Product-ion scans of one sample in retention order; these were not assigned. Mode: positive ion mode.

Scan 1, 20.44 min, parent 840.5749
# mass/charge,intensity
546.7882,100
644.7648,30
528.7775,20
626.7543,13
712.5341,8
608.7406,3
754.9943,2
789.4647,2
64.9926,2

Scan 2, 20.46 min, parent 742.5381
# mass/charge,intensity
546.7885,100
528.7779,62
510.7685,7
712.6086,3
608.7443,3
448.8126,3
404.8461,2
704.7339,2

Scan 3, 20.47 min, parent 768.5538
# mass/charge,intensity
495.4045,100
467.3730,93
579.5337,65
712.6336,11
378.8304,6
712.5717,5
352.3152,5
512.1953,5
451.8193,5
252.7920,5
212.0660,5
110.8740,5
313.0311,5
389.7599,5
177.9214,4

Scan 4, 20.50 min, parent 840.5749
# mass/charge,intensity
546.7886,100
211.9098,40
644.7648,29
528.7784,23
211.9221,19
626.7537,11
211.8796,3
244.9449,2

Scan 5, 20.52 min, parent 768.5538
# mass/charge,intensity
467.3730,100
495.4043,92
579.5358,46
712.7316,10
64.9410,5
267.8536,5
213.9221,5
187.8814,4

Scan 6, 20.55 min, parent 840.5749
# mass/charge,intensity
546.7885,100
644.7639,26
528.7777,21
626.7548,10
712.5704,7
524.8043,3
712.5032,2
694.6476,2
622.2147,2
660.1541,2

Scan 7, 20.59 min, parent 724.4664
# mass/charge,intensity
211.9200,100
211.9072,51
516.0112,7
151.2000,6
578.6752,6
448.7109,5
60.9209,5
159.8109,5
706.4155,5
257.8351,5
461.5400,5
81.0026,5
305.0412,5
58.0000,5
56.0137,4

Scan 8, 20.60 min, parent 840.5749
# mass/charge,intensity
546.7884,100
644.7661,28
528.7781,21
626.7535,12
712.5148,3
524.8027,2
608.7437,2

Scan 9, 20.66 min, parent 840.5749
# mass/charge,intensity
546.7883,100
644.7655,26
528.7787,20
626.7544,12
712.5330,7
608.7473,6
665.5305,2

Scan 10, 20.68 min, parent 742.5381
# mass/charge,intensity
546.7886,100
528.7775,66
510.7666,10
712.4859,7
608.7437,4
404.8471,2
626.7549,2
508.5568,2
426.8307,2
76.9234,2

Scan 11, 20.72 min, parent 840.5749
# mass/charge,intensity
546.7884,100
644.7656,22
528.7777,20
626.7552,13
712.0045,6
608.7458,5

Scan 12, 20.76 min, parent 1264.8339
# mass/charge,intensity
211.9192,100
211.9067,45
480.8424,18
211.8985,7
567.0864,6
578.8207,6
776.6428,6
755.0690,5
505.4249,5
291.2740,5
1029.9659,5
837.3257,5
498.0616,5
95.8973,5
664.6560,5
300.9967,5
91.0206,4

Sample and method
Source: Saccharomyces cerevisiae
MS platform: Q Exactive
Method: LC-MS PRM, Q Exactive HF, C18 reverse phase
Material: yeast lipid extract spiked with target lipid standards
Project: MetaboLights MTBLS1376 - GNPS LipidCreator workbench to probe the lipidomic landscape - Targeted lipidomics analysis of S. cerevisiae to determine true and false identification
